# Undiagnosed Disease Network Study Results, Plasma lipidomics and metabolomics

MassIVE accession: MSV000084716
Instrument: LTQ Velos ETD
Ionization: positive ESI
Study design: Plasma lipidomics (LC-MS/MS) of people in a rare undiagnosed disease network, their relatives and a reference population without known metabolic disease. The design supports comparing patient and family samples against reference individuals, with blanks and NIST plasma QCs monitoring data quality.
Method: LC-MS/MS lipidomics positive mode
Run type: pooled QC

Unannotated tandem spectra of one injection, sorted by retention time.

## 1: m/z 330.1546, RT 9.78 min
| m/z | rel. int. |
|---|---|
| 145.017 | 7 |
| 186.061 | 32 |
| 187.078 | 8 |
| 207.065 | 100 |
| 255.237 | 5 |
| 258.136 | 12 |
| 268.272 | 24 |
| 269.261 | 6 |
| 270.202 | 9 |
| 271.287 | 8 |
| 272.190 | 5 |
| 289.831 | 4 |
| 294.281 | 7 |
| 295.237 | 12 |
| 302.901 | 14 |
| 311.341 | 13 |
| 312.178 | 17 |
| 313.229 | 21 |

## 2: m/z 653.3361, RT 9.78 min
| m/z | rel. int. |
|---|---|
| 117.010 | 4 |
| 147.117 | 3 |
| 181.026 | 23 |
| 245.095 | 4 |
| 311.140 | 4 |
| 353.188 | 9 |
| 369.182 | 100 |
| 383.195 | 3 |
| 391.107 | 4 |
| 447.169 | 39 |
| 541.157 | 8 |
| 597.223 | 13 |
| 597.276 | 16 |
| 621.311 | 6 |
| 653.339 | 37 |

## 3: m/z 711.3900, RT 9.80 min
| m/z | rel. int. |
|---|---|
| 123.042 | 4 |
| 369.182 | 100 |
| 447.169 | 34 |
| 528.438 | 5 |
| 621.309 | 3 |
| 653.165 | 3 |
| 653.331 | 10 |

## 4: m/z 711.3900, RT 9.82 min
| m/z | rel. int. |
|---|---|
| 369.211 | 22 |
| 447.133 | 6 |
| 597.197 | 5 |
| 653.135 | 100 |
| 666.916 | 6 |
| 693.618 | 7 |

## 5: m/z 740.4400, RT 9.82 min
| m/z | rel. int. |
|---|---|
| 133.086 | 5 |
| 184.073 | 100 |
| 213.123 | 3 |
| 227.201 | 4 |
| 309.279 | 10 |
| 369.182 | 21 |
| 447.168 | 5 |

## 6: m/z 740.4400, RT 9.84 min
| m/z | rel. int. |
|---|---|
| 184.058 | 10 |
| 309.318 | 5 |
| 369.266 | 22 |
| 456.545 | 5 |
| 597.243 | 4 |
| 652.101 | 4 |
| 653.329 | 100 |
| 655.294 | 4 |
| 681.556 | 4 |
| 722.485 | 5 |
| 723.497 | 12 |

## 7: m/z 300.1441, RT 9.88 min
| m/z | rel. int. |
|---|---|
| 98.944 | 7 |
| 105.975 | 5 |
| 114.014 | 10 |
| 127.069 | 8 |
| 143.050 | 11 |
| 149.027 | 4 |
| 152.161 | 4 |
| 168.121 | 4 |
| 176.196 | 5 |
| 200.041 | 7 |
| 212.126 | 8 |
| 237.174 | 6 |
| 241.058 | 6 |
| 259.234 | 11 |
| 264.293 | 8 |
| 272.300 | 7 |
| 282.270 | 38 |
| 283.191 | 100 |

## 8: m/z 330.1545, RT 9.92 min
| m/z | rel. int. |
|---|---|
| 73.070 | 5 |
| 124.048 | 5 |
| 145.082 | 7 |
| 185.993 | 35 |
| 207.133 | 100 |
| 237.278 | 6 |
| 253.150 | 7 |
| 258.098 | 9 |
| 268.213 | 26 |
| 269.204 | 16 |
| 270.158 | 6 |
| 271.145 | 5 |
| 272.191 | 13 |
| 295.153 | 6 |
| 302.943 | 6 |
| 311.268 | 14 |
| 312.225 | 16 |
| 313.150 | 22 |

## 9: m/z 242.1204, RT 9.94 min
| m/z | rel. int. |
|---|---|
| 82.119 | 12 |
| 107.128 | 7 |
| 113.106 | 11 |
| 119.056 | 7 |
| 125.025 | 12 |
| 142.066 | 18 |
| 154.957 | 7 |
| 157.104 | 10 |
| 169.122 | 9 |
| 182.168 | 100 |
| 197.926 | 20 |
| 199.831 | 17 |
| 200.961 | 22 |
| 206.251 | 15 |
| 214.114 | 9 |
| 215.200 | 8 |
| 224.123 | 98 |
| 225.267 | 52 |

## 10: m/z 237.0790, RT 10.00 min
| m/z | rel. int. |
|---|---|
| 97.094 | 3 |
| 104.082 | 29 |
| 119.155 | 3 |
| 131.019 | 3 |
| 135.088 | 4 |
| 138.998 | 7 |
| 153.086 | 4 |
| 159.036 | 4 |
| 177.153 | 12 |
| 178.104 | 11 |
| 179.096 | 6 |
| 191.047 | 11 |
| 195.153 | 19 |
| 209.801 | 4 |
| 218.164 | 8 |
| 219.257 | 100 |
| 220.132 | 5 |

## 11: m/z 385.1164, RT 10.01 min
| m/z | rel. int. |
|---|---|
| 149.045 | 12 |
| 163.061 | 100 |
| 181.071 | 21 |
| 237.080 | 6 |
| 281.051 | 25 |
| 297.046 | 5 |
| 299.062 | 18 |
| 385.117 | 5 |

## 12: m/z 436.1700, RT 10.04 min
| m/z | rel. int. |
|---|---|
| 163.060 | 19 |
| 165.058 | 8 |
| 237.079 | 79 |
| 238.080 | 32 |
| 239.076 | 100 |
| 387.116 | 5 |

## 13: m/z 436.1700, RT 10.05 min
| m/z | rel. int. |
|---|---|
| 237.029 | 12 |
| 237.999 | 5 |
| 239.025 | 18 |
| 386.379 | 8 |
| 387.051 | 100 |
| 418.416 | 6 |
| 419.149 | 18 |

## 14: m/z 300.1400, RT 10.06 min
| m/z | rel. int. |
|---|---|
| 100.941 | 5 |
| 108.067 | 5 |
| 146.161 | 4 |
| 166.864 | 10 |
| 176.182 | 5 |
| 195.029 | 11 |
| 199.111 | 16 |
| 209.135 | 9 |
| 212.123 | 14 |
| 240.008 | 26 |
| 253.207 | 20 |
| 265.309 | 8 |
| 268.212 | 9 |
| 271.279 | 10 |
| 281.236 | 18 |
| 282.261 | 73 |
| 283.226 | 100 |
| 283.910 | 4 |

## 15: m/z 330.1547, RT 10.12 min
| m/z | rel. int. |
|---|---|
| 145.071 | 11 |
| 165.129 | 5 |
| 186.054 | 53 |
| 187.149 | 9 |
| 188.040 | 6 |
| 207.167 | 100 |
| 255.158 | 10 |
| 258.167 | 13 |
| 268.322 | 38 |
| 269.284 | 14 |
| 270.133 | 10 |
| 271.089 | 9 |
| 272.259 | 7 |
| 295.246 | 7 |
| 298.252 | 6 |
| 302.917 | 8 |
| 312.270 | 15 |
| 313.264 | 20 |

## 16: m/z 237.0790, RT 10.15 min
| m/z | rel. int. |
|---|---|
| 73.935 | 4 |
| 104.073 | 38 |
| 105.074 | 11 |
| 122.988 | 3 |
| 129.029 | 5 |
| 135.098 | 5 |
| 171.218 | 8 |
| 176.964 | 19 |
| 179.217 | 3 |
| 181.169 | 12 |
| 191.050 | 10 |
| 195.137 | 23 |
| 205.179 | 5 |
| 210.049 | 19 |
| 218.149 | 4 |
| 219.179 | 100 |

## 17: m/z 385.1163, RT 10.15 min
| m/z | rel. int. |
|---|---|
| 149.045 | 12 |
| 163.061 | 100 |
| 181.071 | 21 |
| 237.079 | 5 |
| 281.051 | 24 |
| 297.046 | 5 |
| 299.062 | 17 |
| 385.117 | 4 |

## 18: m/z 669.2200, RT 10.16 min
| m/z | rel. int. |
|---|---|
| 98.934 | 32 |
| 129.899 | 36 |
| 146.166 | 30 |
| 217.755 | 40 |
| 253.851 | 32 |
| 299.850 | 35 |
| 325.140 | 40 |
| 369.182 | 40 |
| 404.189 | 36 |
| 415.001 | 38 |
| 429.691 | 33 |
| 475.904 | 33 |
| 613.269 | 100 |
| 617.021 | 42 |

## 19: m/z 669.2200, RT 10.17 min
| m/z | rel. int. |
|---|---|
| 283.309 | 18 |
| 393.342 | 21 |
| 418.407 | 23 |
| 493.433 | 19 |
| 522.647 | 17 |
| 533.253 | 22 |
| 539.347 | 16 |
| 551.391 | 24 |
| 584.250 | 31 |
| 609.402 | 54 |
| 610.579 | 31 |
| 611.416 | 21 |
| 613.240 | 100 |
| 633.434 | 22 |
| 637.392 | 25 |
| 650.461 | 74 |
| 651.474 | 91 |
| 652.576 | 25 |

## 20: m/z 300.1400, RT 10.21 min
| m/z | rel. int. |
|---|---|
| 99.004 | 4 |
| 114.092 | 10 |
| 140.177 | 10 |
| 152.956 | 12 |
| 175.086 | 9 |
| 191.187 | 5 |
| 194.235 | 4 |
| 225.868 | 7 |
| 240.159 | 21 |
| 241.057 | 5 |
| 242.144 | 7 |
| 244.210 | 6 |
| 256.189 | 11 |
| 263.176 | 10 |
| 272.195 | 9 |
| 282.202 | 57 |
| 283.245 | 100 |

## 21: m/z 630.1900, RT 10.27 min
| m/z | rel. int. |
|---|---|
| 223.066 | 36 |
| 225.067 | 33 |
| 357.240 | 36 |
| 371.323 | 28 |
| 372.206 | 42 |
| 373.150 | 70 |
| 377.361 | 19 |
| 395.262 | 20 |
| 448.952 | 21 |
| 554.553 | 20 |
| 562.363 | 21 |
| 570.802 | 21 |
| 571.467 | 29 |
| 593.521 | 20 |
| 595.175 | 54 |
| 611.491 | 39 |
| 612.437 | 51 |
| 613.478 | 100 |

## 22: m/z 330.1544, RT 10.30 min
| m/z | rel. int. |
|---|---|
| 123.086 | 8 |
| 145.044 | 14 |
| 169.054 | 8 |
| 181.135 | 7 |
| 185.991 | 37 |
| 186.777 | 6 |
| 196.949 | 6 |
| 207.078 | 100 |
| 256.221 | 11 |
| 258.112 | 8 |
| 268.323 | 26 |
| 269.181 | 12 |
| 272.223 | 13 |
| 284.009 | 7 |
| 302.837 | 9 |
| 311.246 | 19 |
| 312.259 | 18 |
| 313.165 | 23 |

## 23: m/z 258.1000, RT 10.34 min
| m/z | rel. int. |
|---|---|
| 84.983 | 10 |
| 93.129 | 5 |
| 177.073 | 5 |
| 181.085 | 10 |
| 184.112 | 8 |
| 188.901 | 6 |
| 190.036 | 7 |
| 197.116 | 16 |
| 198.986 | 24 |
| 200.022 | 11 |
| 213.265 | 7 |
| 215.159 | 11 |
| 216.023 | 8 |
| 217.058 | 6 |
| 231.254 | 5 |
| 239.301 | 13 |
| 240.181 | 45 |
| 241.097 | 100 |

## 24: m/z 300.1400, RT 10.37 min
| m/z | rel. int. |
|---|---|
| 95.041 | 6 |
| 105.974 | 6 |
| 137.073 | 10 |
| 199.156 | 15 |
| 200.212 | 4 |
| 212.100 | 12 |
| 217.973 | 4 |
| 221.089 | 16 |
| 240.139 | 15 |
| 245.010 | 7 |
| 259.030 | 10 |
| 259.937 | 6 |
| 265.267 | 4 |
| 271.081 | 9 |
| 282.096 | 100 |
| 283.139 | 94 |

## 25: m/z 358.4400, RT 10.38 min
| m/z | rel. int. |
|---|---|
| 229.924 | 4 |
| 267.968 | 15 |
| 269.966 | 31 |
| 300.844 | 8 |
| 317.860 | 4 |
| 318.856 | 100 |
| 328.852 | 49 |

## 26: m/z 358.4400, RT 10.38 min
| m/z | rel. int. |
|---|---|
| 137.028 | 23 |
| 179.046 | 30 |
| 196.237 | 37 |
| 202.177 | 21 |
| 209.025 | 29 |
| 209.810 | 25 |
| 226.095 | 60 |
| 266.277 | 52 |
| 284.215 | 52 |
| 297.973 | 24 |
| 299.279 | 24 |
| 316.271 | 32 |
| 328.077 | 25 |
| 331.387 | 28 |
| 336.075 | 25 |
| 340.280 | 100 |
| 341.072 | 70 |
| 341.989 | 47 |

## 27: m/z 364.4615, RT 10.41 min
| m/z | rel. int. |
|---|---|
| 195.159 | 18 |
| 251.160 | 21 |
| 277.055 | 41 |
| 287.057 | 14 |
| 290.299 | 15 |
| 304.094 | 20 |
| 305.105 | 40 |
| 306.267 | 23 |
| 308.175 | 13 |
| 309.333 | 12 |
| 321.362 | 21 |
| 322.217 | 13 |
| 329.339 | 20 |
| 334.375 | 22 |
| 336.912 | 11 |
| 346.286 | 100 |
| 347.272 | 57 |
| 354.950 | 21 |

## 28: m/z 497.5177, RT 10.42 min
| m/z | rel. int. |
|---|---|
| 120.982 | 8 |
| 137.001 | 33 |
| 138.993 | 12 |
| 148.988 | 3 |
| 162.009 | 82 |
| 163.004 | 23 |
| 178.027 | 100 |
| 179.035 | 49 |

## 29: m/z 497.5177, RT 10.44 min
| m/z | rel. int. |
|---|---|
| 120.910 | 8 |
| 121.919 | 3 |
| 136.876 | 26 |
| 161.929 | 46 |
| 162.941 | 6 |
| 177.913 | 100 |
| 178.972 | 16 |
| 439.318 | 4 |
| 479.239 | 11 |
| 480.359 | 3 |

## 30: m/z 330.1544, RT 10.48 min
| m/z | rel. int. |
|---|---|
| 137.010 | 8 |
| 145.085 | 14 |
| 162.021 | 5 |
| 186.090 | 51 |
| 187.072 | 5 |
| 197.096 | 5 |
| 207.093 | 100 |
| 240.053 | 4 |
| 253.179 | 5 |
| 254.128 | 6 |
| 255.184 | 5 |
| 258.168 | 12 |
| 268.318 | 29 |
| 270.185 | 4 |
| 272.250 | 11 |
| 311.329 | 14 |
| 312.215 | 15 |
| 313.255 | 17 |

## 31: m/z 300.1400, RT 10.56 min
| m/z | rel. int. |
|---|---|
| 98.123 | 24 |
| 99.966 | 26 |
| 111.067 | 15 |
| 116.005 | 35 |
| 122.101 | 12 |
| 181.078 | 11 |
| 196.166 | 20 |
| 223.032 | 12 |
| 237.192 | 15 |
| 245.178 | 27 |
| 254.173 | 21 |
| 255.318 | 11 |
| 256.115 | 12 |
| 258.924 | 25 |
| 264.710 | 44 |
| 269.132 | 12 |
| 280.956 | 30 |
| 283.162 | 100 |

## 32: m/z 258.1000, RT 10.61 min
| m/z | rel. int. |
|---|---|
| 115.129 | 9 |
| 137.081 | 10 |
| 141.929 | 24 |
| 147.194 | 8 |
| 169.101 | 18 |
| 171.122 | 12 |
| 181.207 | 13 |
| 189.940 | 27 |
| 198.164 | 12 |
| 199.152 | 64 |
| 212.037 | 14 |
| 213.148 | 12 |
| 215.154 | 16 |
| 220.180 | 11 |
| 223.140 | 33 |
| 226.208 | 24 |
| 240.258 | 61 |
| 241.154 | 100 |

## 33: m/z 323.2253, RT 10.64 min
| m/z | rel. int. |
|---|---|
| 109.077 | 10 |
| 122.997 | 9 |
| 165.174 | 8 |
| 177.205 | 7 |
| 179.201 | 8 |
| 180.999 | 10 |
| 191.137 | 7 |
| 209.138 | 13 |
| 235.141 | 15 |
| 262.285 | 12 |
| 263.191 | 27 |
| 265.306 | 24 |
| 277.200 | 14 |
| 281.171 | 11 |
| 281.966 | 7 |
| 287.174 | 10 |
| 305.158 | 100 |
| 306.168 | 24 |

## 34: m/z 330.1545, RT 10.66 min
| m/z | rel. int. |
|---|---|
| 145.104 | 7 |
| 186.058 | 11 |
| 258.098 | 1 |
| 330.155 | 100 |

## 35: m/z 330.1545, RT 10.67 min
| m/z | rel. int. |
|---|---|
| 137.109 | 5 |
| 144.979 | 19 |
| 169.086 | 6 |
| 185.984 | 46 |
| 207.152 | 100 |
| 235.190 | 10 |
| 256.236 | 7 |
| 258.079 | 14 |
| 266.824 | 6 |
| 270.167 | 6 |
| 272.203 | 19 |
| 288.137 | 7 |
| 299.265 | 9 |
| 302.861 | 9 |
| 311.268 | 7 |
| 312.286 | 19 |
| 313.290 | 17 |
| 330.155 | 14 |

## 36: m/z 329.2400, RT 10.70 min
| m/z | rel. int. |
|---|---|
| 115.100 | 14 |
| 123.029 | 14 |
| 137.059 | 20 |
| 164.968 | 19 |
| 181.128 | 16 |
| 183.088 | 62 |
| 185.999 | 88 |
| 197.031 | 17 |
| 206.194 | 15 |
| 250.798 | 46 |
| 253.001 | 47 |
| 255.160 | 100 |
| 268.243 | 94 |
| 269.101 | 41 |
| 270.144 | 19 |
| 311.274 | 87 |
| 312.251 | 37 |
| 320.687 | 14 |

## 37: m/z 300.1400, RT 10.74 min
| m/z | rel. int. |
|---|---|
| 86.024 | 19 |
| 156.039 | 4 |
| 163.171 | 8 |
| 168.180 | 31 |
| 212.059 | 6 |
| 228.943 | 11 |
| 239.282 | 5 |
| 244.178 | 6 |
| 247.172 | 23 |
| 257.904 | 25 |
| 259.115 | 21 |
| 264.213 | 11 |
| 265.307 | 7 |
| 268.235 | 21 |
| 280.156 | 13 |
| 281.279 | 20 |
| 282.096 | 11 |
| 283.213 | 100 |

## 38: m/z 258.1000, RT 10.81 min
| m/z | rel. int. |
|---|---|
| 108.094 | 5 |
| 121.113 | 10 |
| 154.072 | 24 |
| 182.868 | 3 |
| 187.122 | 10 |
| 190.099 | 10 |
| 197.765 | 11 |
| 198.965 | 64 |
| 200.053 | 13 |
| 223.221 | 13 |
| 239.276 | 6 |
| 240.134 | 49 |
| 241.167 | 100 |

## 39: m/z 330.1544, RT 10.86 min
| m/z | rel. int. |
|---|---|
| 123.070 | 5 |
| 144.989 | 15 |
| 186.058 | 39 |
| 207.023 | 100 |
| 245.009 | 6 |
| 255.175 | 8 |
| 256.087 | 5 |
| 258.138 | 6 |
| 268.240 | 26 |
| 269.200 | 12 |
| 270.111 | 6 |
| 272.219 | 18 |
| 295.142 | 6 |
| 311.217 | 24 |
| 312.176 | 66 |
| 313.119 | 27 |
| 320.841 | 6 |
| 330.153 | 9 |

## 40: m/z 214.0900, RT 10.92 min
| m/z | rel. int. |
|---|---|
| 83.084 | 9 |
| 85.116 | 4 |
| 87.893 | 4 |
| 97.027 | 13 |
| 114.105 | 18 |
| 136.102 | 5 |
| 138.028 | 7 |
| 144.171 | 9 |
| 154.049 | 19 |
| 155.948 | 12 |
| 158.103 | 55 |
| 172.018 | 24 |
| 172.911 | 61 |
| 179.104 | 8 |
| 187.012 | 9 |
| 191.072 | 6 |
| 196.128 | 100 |
| 197.127 | 66 |

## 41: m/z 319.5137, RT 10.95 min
| m/z | rel. int. |
|---|---|
| 89.051 | 13 |
| 106.118 | 9 |
| 107.990 | 20 |
| 127.166 | 33 |
| 135.044 | 12 |
| 143.160 | 31 |
| 147.088 | 10 |
| 155.000 | 13 |
| 157.061 | 8 |
| 158.124 | 9 |
| 166.174 | 11 |
| 190.972 | 54 |
| 201.029 | 8 |
| 261.127 | 11 |
| 283.162 | 25 |
| 301.223 | 100 |
| 302.222 | 22 |
| 304.839 | 10 |

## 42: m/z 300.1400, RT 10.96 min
| m/z | rel. int. |
|---|---|
| 123.055 | 5 |
| 137.957 | 6 |
| 168.111 | 7 |
| 176.047 | 10 |
| 221.972 | 5 |
| 226.247 | 14 |
| 237.158 | 5 |
| 242.155 | 5 |
| 245.088 | 16 |
| 252.082 | 12 |
| 258.799 | 7 |
| 264.017 | 18 |
| 265.307 | 11 |
| 270.028 | 4 |
| 272.032 | 4 |
| 282.236 | 52 |
| 283.217 | 100 |
| 291.272 | 8 |

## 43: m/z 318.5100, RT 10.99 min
| m/z | rel. int. |
|---|---|
| 79.091 | 12 |
| 90.050 | 19 |
| 95.105 | 100 |
| 106.055 | 16 |
| 108.101 | 20 |
| 112.123 | 31 |
| 127.143 | 41 |
| 137.067 | 10 |
| 143.183 | 33 |
| 153.135 | 17 |
| 175.207 | 26 |
| 176.212 | 14 |
| 203.208 | 9 |
| 258.104 | 9 |
| 259.021 | 11 |
| 284.770 | 13 |
| 300.274 | 13 |
| 301.151 | 22 |

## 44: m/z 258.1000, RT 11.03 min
| m/z | rel. int. |
|---|---|
| 85.087 | 6 |
| 88.023 | 6 |
| 120.003 | 4 |
| 139.094 | 4 |
| 163.046 | 7 |
| 182.085 | 4 |
| 184.105 | 4 |
| 190.010 | 18 |
| 197.986 | 7 |
| 199.094 | 100 |
| 205.249 | 4 |
| 211.037 | 8 |
| 227.073 | 5 |
| 230.233 | 13 |
| 231.238 | 7 |
| 240.296 | 75 |
| 241.065 | 87 |
| 241.860 | 5 |

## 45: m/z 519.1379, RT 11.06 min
| m/z | rel. int. |
|---|---|
| 122.949 | 6 |
| 133.025 | 5 |
| 147.066 | 17 |
| 149.045 | 63 |
| 158.191 | 6 |
| 186.234 | 5 |
| 221.084 | 16 |
| 223.062 | 9 |
| 237.908 | 6 |
| 264.178 | 5 |
| 269.130 | 5 |
| 281.051 | 100 |
| 299.062 | 79 |
| 326.965 | 25 |
| 341.015 | 12 |
| 344.975 | 34 |
| 359.030 | 11 |
| 415.037 | 27 |

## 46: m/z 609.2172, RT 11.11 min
| m/z | rel. int. |
|---|---|
| 310.343 | 15 |
| 343.114 | 16 |
| 417.369 | 17 |
| 493.183 | 17 |
| 531.569 | 21 |
| 549.310 | 36 |
| 550.421 | 16 |
| 551.314 | 45 |
| 553.217 | 23 |
| 565.117 | 17 |
| 567.954 | 26 |
| 572.630 | 20 |
| 573.430 | 28 |
| 575.431 | 16 |
| 581.826 | 23 |
| 590.678 | 40 |
| 591.530 | 100 |
| 592.483 | 43 |

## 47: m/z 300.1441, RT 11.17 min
| m/z | rel. int. |
|---|---|
| 139.994 | 11 |
| 149.017 | 11 |
| 156.118 | 41 |
| 165.014 | 17 |
| 172.163 | 25 |
| 176.045 | 11 |
| 179.013 | 11 |
| 197.105 | 13 |
| 200.227 | 17 |
| 211.064 | 13 |
| 212.833 | 22 |
| 214.996 | 18 |
| 226.216 | 12 |
| 240.136 | 46 |
| 253.259 | 12 |
| 258.096 | 18 |
| 282.140 | 98 |
| 283.175 | 100 |

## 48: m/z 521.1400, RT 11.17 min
| m/z | rel. int. |
|---|---|
| 281.003 | 21 |
| 282.033 | 10 |
| 282.997 | 27 |
| 298.986 | 4 |
| 417.106 | 5 |
| 461.526 | 3 |
| 502.471 | 10 |
| 503.431 | 16 |
| 504.976 | 100 |

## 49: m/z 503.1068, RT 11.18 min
| m/z | rel. int. |
|---|---|
| 147.066 | 27 |
| 149.045 | 100 |
| 167.055 | 11 |
| 221.084 | 24 |
| 239.095 | 8 |
| 281.051 | 85 |
| 299.062 | 64 |
| 326.966 | 25 |
| 341.018 | 20 |
| 344.976 | 37 |
| 359.029 | 15 |
| 415.037 | 50 |

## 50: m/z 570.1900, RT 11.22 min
| m/z | rel. int. |
|---|---|
| 209.119 | 5 |
| 338.182 | 19 |
| 339.189 | 38 |
| 340.186 | 10 |
| 371.116 | 11 |
| 373.089 | 13 |
| 430.333 | 7 |
| 431.265 | 9 |
| 432.260 | 5 |
| 476.357 | 21 |
| 477.279 | 100 |
| 478.355 | 32 |
| 504.862 | 7 |
| 519.993 | 4 |
| 521.063 | 67 |
| 551.346 | 16 |
| 552.254 | 8 |
| 553.323 | 15 |

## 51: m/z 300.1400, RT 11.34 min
| m/z | rel. int. |
|---|---|
| 98.130 | 7 |
| 137.015 | 5 |
| 156.183 | 9 |
| 169.039 | 7 |
| 176.979 | 6 |
| 199.064 | 8 |
| 208.050 | 9 |
| 215.003 | 7 |
| 226.161 | 7 |
| 240.998 | 12 |
| 242.124 | 9 |
| 265.157 | 6 |
| 266.175 | 5 |
| 272.144 | 9 |
| 273.166 | 7 |
| 281.026 | 7 |
| 283.180 | 100 |
| 284.062 | 8 |

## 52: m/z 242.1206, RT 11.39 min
| m/z | rel. int. |
|---|---|
| 113.076 | 9 |
| 172.169 | 13 |
| 181.992 | 95 |
| 184.065 | 11 |
| 196.150 | 18 |
| 197.175 | 8 |
| 199.178 | 9 |
| 200.209 | 19 |
| 200.909 | 32 |
| 207.078 | 7 |
| 210.206 | 8 |
| 214.054 | 18 |
| 215.028 | 13 |
| 222.159 | 7 |
| 223.235 | 24 |
| 224.172 | 100 |
| 225.168 | 33 |
| 227.159 | 8 |

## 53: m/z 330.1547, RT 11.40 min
| m/z | rel. int. |
|---|---|
| 124.043 | 4 |
| 145.045 | 6 |
| 165.117 | 5 |
| 183.051 | 5 |
| 186.012 | 36 |
| 187.095 | 7 |
| 207.014 | 100 |
| 253.074 | 4 |
| 255.245 | 5 |
| 258.124 | 6 |
| 268.189 | 15 |
| 270.192 | 4 |
| 271.093 | 4 |
| 272.305 | 6 |
| 295.367 | 4 |
| 311.299 | 11 |
| 312.389 | 18 |
| 313.158 | 23 |

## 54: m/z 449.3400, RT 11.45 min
| m/z | rel. int. |
|---|---|
| 138.993 | 5 |
| 140.990 | 5 |
| 179.036 | 10 |
| 181.034 | 8 |
| 269.968 | 3 |
| 318.856 | 9 |
| 320.855 | 10 |
| 328.853 | 5 |
| 330.849 | 6 |
| 358.899 | 35 |
| 359.903 | 5 |
| 360.897 | 35 |
| 391.777 | 8 |
| 408.792 | 8 |
| 409.787 | 100 |
| 418.786 | 7 |
| 419.783 | 46 |

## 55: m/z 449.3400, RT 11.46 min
| m/z | rel. int. |
|---|---|
| 225.810 | 7 |
| 263.329 | 6 |
| 307.300 | 15 |
| 335.120 | 6 |
| 337.329 | 6 |
| 361.239 | 9 |
| 367.380 | 6 |
| 371.291 | 6 |
| 389.216 | 13 |
| 390.220 | 12 |
| 391.354 | 14 |
| 403.368 | 11 |
| 408.169 | 8 |
| 413.456 | 8 |
| 422.097 | 18 |
| 431.327 | 100 |
| 432.162 | 13 |
| 433.168 | 9 |

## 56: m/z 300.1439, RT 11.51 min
| m/z | rel. int. |
|---|---|
| 85.065 | 11 |
| 96.098 | 6 |
| 128.037 | 15 |
| 149.105 | 6 |
| 153.133 | 7 |
| 154.985 | 13 |
| 201.210 | 14 |
| 202.030 | 14 |
| 222.119 | 12 |
| 240.130 | 32 |
| 241.046 | 5 |
| 253.117 | 5 |
| 265.248 | 17 |
| 271.142 | 40 |
| 272.048 | 27 |
| 282.087 | 52 |
| 283.317 | 100 |
| 291.068 | 7 |

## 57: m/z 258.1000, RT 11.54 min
| m/z | rel. int. |
|---|---|
| 123.102 | 4 |
| 147.104 | 4 |
| 175.043 | 5 |
| 192.046 | 4 |
| 198.253 | 21 |
| 199.007 | 39 |
| 201.076 | 10 |
| 213.933 | 6 |
| 215.970 | 28 |
| 216.936 | 17 |
| 221.164 | 12 |
| 222.114 | 6 |
| 223.168 | 12 |
| 224.178 | 9 |
| 227.962 | 6 |
| 239.141 | 6 |
| 240.192 | 38 |
| 241.064 | 100 |

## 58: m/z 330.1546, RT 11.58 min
| m/z | rel. int. |
|---|---|
| 123.001 | 5 |
| 124.070 | 6 |
| 145.084 | 12 |
| 185.980 | 44 |
| 187.061 | 6 |
| 206.974 | 100 |
| 255.241 | 7 |
| 256.098 | 7 |
| 258.199 | 12 |
| 268.239 | 25 |
| 269.160 | 11 |
| 270.195 | 6 |
| 272.185 | 9 |
| 288.056 | 6 |
| 295.164 | 7 |
| 311.220 | 12 |
| 312.246 | 17 |
| 313.168 | 33 |

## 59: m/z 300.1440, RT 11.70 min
| m/z | rel. int. |
|---|---|
| 154.107 | 13 |
| 170.133 | 6 |
| 183.000 | 5 |
| 195.109 | 6 |
| 199.026 | 4 |
| 211.118 | 9 |
| 212.189 | 6 |
| 214.266 | 7 |
| 237.847 | 6 |
| 239.189 | 10 |
| 240.063 | 9 |
| 241.008 | 9 |
| 253.140 | 3 |
| 254.317 | 22 |
| 265.186 | 5 |
| 266.213 | 5 |
| 282.209 | 71 |
| 283.206 | 100 |

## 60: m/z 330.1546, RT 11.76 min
| m/z | rel. int. |
|---|---|
| 145.076 | 11 |
| 186.034 | 35 |
| 207.052 | 100 |
| 254.173 | 4 |
| 255.152 | 7 |
| 256.299 | 7 |
| 258.151 | 8 |
| 267.202 | 3 |
| 268.314 | 33 |
| 269.333 | 12 |
| 270.208 | 4 |
| 271.028 | 3 |
| 272.204 | 11 |
| 302.860 | 7 |
| 311.301 | 13 |
| 312.223 | 21 |
| 313.144 | 31 |
| 320.865 | 4 |

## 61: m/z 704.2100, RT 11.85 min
| m/z | rel. int. |
|---|---|
| 281.107 | 14 |
| 298.036 | 14 |
| 355.071 | 19 |
| 357.022 | 27 |
| 371.140 | 27 |
| 372.054 | 23 |
| 373.000 | 51 |
| 429.027 | 37 |
| 430.065 | 21 |
| 431.017 | 100 |
| 445.062 | 32 |
| 446.164 | 40 |
| 446.949 | 77 |
| 643.499 | 12 |
| 653.155 | 16 |
| 668.996 | 75 |
| 685.770 | 17 |
| 686.921 | 27 |

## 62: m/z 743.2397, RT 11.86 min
| m/z | rel. int. |
|---|---|
| 183.932 | 51 |
| 385.025 | 17 |
| 424.179 | 21 |
| 439.196 | 15 |
| 460.206 | 19 |
| 473.101 | 22 |
| 627.445 | 19 |
| 658.136 | 47 |
| 669.612 | 20 |
| 678.634 | 18 |
| 683.368 | 27 |
| 684.483 | 18 |
| 685.436 | 21 |
| 707.301 | 32 |
| 708.402 | 51 |
| 724.501 | 25 |
| 725.450 | 100 |
| 726.753 | 23 |

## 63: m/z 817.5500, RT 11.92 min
| m/z | rel. int. |
|---|---|
| 219.152 | 10 |
| 576.184 | 100 |
| 632.252 | 72 |
| 688.239 | 11 |
| 800.572 | 3 |

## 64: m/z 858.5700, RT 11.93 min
| m/z | rel. int. |
|---|---|
| 553.437 | 15 |
| 626.567 | 16 |
| 640.386 | 15 |
| 643.291 | 27 |
| 688.504 | 18 |
| 718.445 | 15 |
| 719.404 | 15 |
| 761.320 | 16 |
| 773.320 | 46 |
| 774.119 | 21 |
| 799.490 | 17 |
| 800.198 | 17 |
| 813.715 | 17 |
| 814.758 | 19 |
| 822.504 | 38 |
| 823.604 | 25 |
| 840.488 | 100 |
| 841.551 | 23 |

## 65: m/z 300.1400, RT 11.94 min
| m/z | rel. int. |
|---|---|
| 126.123 | 8 |
| 168.171 | 13 |
| 200.035 | 4 |
| 213.013 | 4 |
| 214.787 | 5 |
| 215.998 | 16 |
| 224.989 | 15 |
| 229.153 | 8 |
| 240.198 | 19 |
| 258.156 | 15 |
| 258.925 | 4 |
| 264.320 | 14 |
| 265.258 | 13 |
| 270.919 | 5 |
| 273.127 | 6 |
| 280.893 | 14 |
| 282.140 | 47 |
| 283.161 | 100 |

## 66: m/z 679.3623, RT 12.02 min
| m/z | rel. int. |
|---|---|
| 209.068 | 14 |
| 334.261 | 54 |
| 344.950 | 20 |
| 479.667 | 12 |
| 481.024 | 18 |
| 520.421 | 15 |
| 541.524 | 41 |
| 567.385 | 12 |
| 587.295 | 15 |
| 605.358 | 12 |
| 616.447 | 34 |
| 619.202 | 42 |
| 620.521 | 15 |
| 621.436 | 82 |
| 623.409 | 58 |
| 643.266 | 59 |
| 661.239 | 100 |
| 662.365 | 87 |

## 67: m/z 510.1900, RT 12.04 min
| m/z | rel. int. |
|---|---|
| 223.052 | 17 |
| 224.055 | 5 |
| 237.079 | 100 |
| 238.080 | 39 |
| 239.076 | 83 |
| 279.114 | 4 |
| 453.124 | 8 |
| 454.125 | 6 |
| 510.190 | 8 |

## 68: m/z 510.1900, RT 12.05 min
| m/z | rel. int. |
|---|---|
| 237.018 | 20 |
| 238.029 | 8 |
| 239.014 | 20 |
| 453.066 | 6 |
| 454.123 | 5 |
| 460.259 | 6 |
| 461.093 | 100 |

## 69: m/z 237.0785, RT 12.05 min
| m/z | rel. int. |
|---|---|
| 89.088 | 14 |
| 105.084 | 6 |
| 207.161 | 5 |
| 218.118 | 31 |
| 219.127 | 100 |
| 223.164 | 5 |

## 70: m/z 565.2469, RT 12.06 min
| m/z | rel. int. |
|---|---|
| 215.083 | 4 |
| 241.130 | 3 |
| 271.132 | 11 |
| 279.034 | 7 |
| 335.091 | 18 |
| 453.057 | 8 |
| 509.068 | 100 |

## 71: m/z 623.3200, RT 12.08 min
| m/z | rel. int. |
|---|---|
| 147.117 | 5 |
| 148.120 | 2 |
| 189.164 | 2 |
| 190.167 | 2 |
| 239.046 | 2 |
| 244.998 | 5 |
| 295.109 | 2 |
| 296.112 | 2 |
| 321.030 | 2 |
| 322.033 | 1 |
| 377.092 | 4 |
| 378.095 | 4 |
| 433.154 | 29 |
| 434.157 | 45 |
| 435.160 | 11 |
| 510.192 | 2 |
| 566.252 | 2 |
| 623.317 | 100 |

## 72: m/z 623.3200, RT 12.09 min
| m/z | rel. int. |
|---|---|
| 242.187 | 6 |
| 271.134 | 9 |
| 272.172 | 10 |
| 273.200 | 7 |
| 279.003 | 8 |
| 335.135 | 9 |
| 336.146 | 13 |
| 337.151 | 10 |
| 433.124 | 35 |
| 434.089 | 60 |
| 435.102 | 9 |
| 454.077 | 8 |
| 509.202 | 9 |
| 510.144 | 35 |
| 511.124 | 40 |
| 565.265 | 6 |
| 566.203 | 45 |
| 567.178 | 100 |

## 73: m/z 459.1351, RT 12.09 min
| m/z | rel. int. |
|---|---|
| 149.045 | 5 |
| 163.061 | 19 |
| 181.071 | 4 |
| 221.084 | 11 |
| 237.079 | 100 |
| 239.095 | 4 |
| 281.051 | 5 |
| 285.010 | 4 |
| 299.062 | 4 |
| 355.070 | 11 |

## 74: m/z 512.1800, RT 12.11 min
| m/z | rel. int. |
|---|---|
| 237.126 | 7 |
| 238.068 | 7 |
| 239.049 | 23 |
| 240.010 | 5 |
| 241.072 | 6 |
| 462.346 | 10 |
| 463.102 | 100 |
